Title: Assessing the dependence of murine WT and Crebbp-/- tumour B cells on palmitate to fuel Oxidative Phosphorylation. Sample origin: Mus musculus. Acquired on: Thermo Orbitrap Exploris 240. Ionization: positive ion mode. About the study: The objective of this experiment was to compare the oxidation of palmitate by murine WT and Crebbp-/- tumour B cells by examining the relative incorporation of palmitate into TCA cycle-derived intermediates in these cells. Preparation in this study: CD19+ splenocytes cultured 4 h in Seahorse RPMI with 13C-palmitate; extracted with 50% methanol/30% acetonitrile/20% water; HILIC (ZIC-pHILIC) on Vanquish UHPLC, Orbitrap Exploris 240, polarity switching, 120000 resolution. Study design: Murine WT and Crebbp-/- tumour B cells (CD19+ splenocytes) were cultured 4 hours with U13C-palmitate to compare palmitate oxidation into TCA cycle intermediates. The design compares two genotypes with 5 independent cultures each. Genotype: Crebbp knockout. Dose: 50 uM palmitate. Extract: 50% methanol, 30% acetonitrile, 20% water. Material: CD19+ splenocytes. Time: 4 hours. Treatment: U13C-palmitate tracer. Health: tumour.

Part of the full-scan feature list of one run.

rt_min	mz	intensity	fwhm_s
8.23	85.048	3.4e5	9
8.23	192.024	2.8e5	12
8.23	87.055	2.5e5	8
8.23	212.106	2.2e5	14
8.23	315.301	1.3e5	26
8.23	226.037	1.3e5	7
8.23	381.130	1.3e5	9
8.23	530.271	9.4e4	11
8.23	364.165	9.2e4	7
8.23	295.114	8.4e4	7
8.23	484.127	8.3e4	6
8.23	249.123	7.7e4	17
8.23	185.092	7.0e4	21
8.23	329.280	5.7e4	7
8.23	209.154	5.7e4	25
8.24	212.088	8.2e5	17
8.24	213.092	3.4e5	36
8.24	170.042	1.9e5	7
8.24	339.621	1.5e5	6
8.24	380.174	1.3e5	9
8.24	319.090	1.3e5	7
8.24	216.063	1.3e5	9
8.24	238.107	1.1e5	22
8.24	290.072	8.8e4	8
8.24	482.121	7.6e4	7
8.24	148.067	6.6e4	5
8.24	149.060	6.5e4	11
8.24	216.095	5.5e4	17
8.26	119.070	6.6e4	6
8.26	568.185	5.9e4	6
8.27	212.118	9.3e4	14
8.27	227.034	9.2e4	11
8.27	309.129	8.2e4	8
8.27	97.040	6.7e4	29
8.29	424.187	4.5e5	13
8.29	425.179	2.7e5	15
8.29	118.061	2.1e5	7
8.29	513.140	2.1e5	12
8.29	111.055	1.9e5	94
8.29	461.139	1.8e5	6
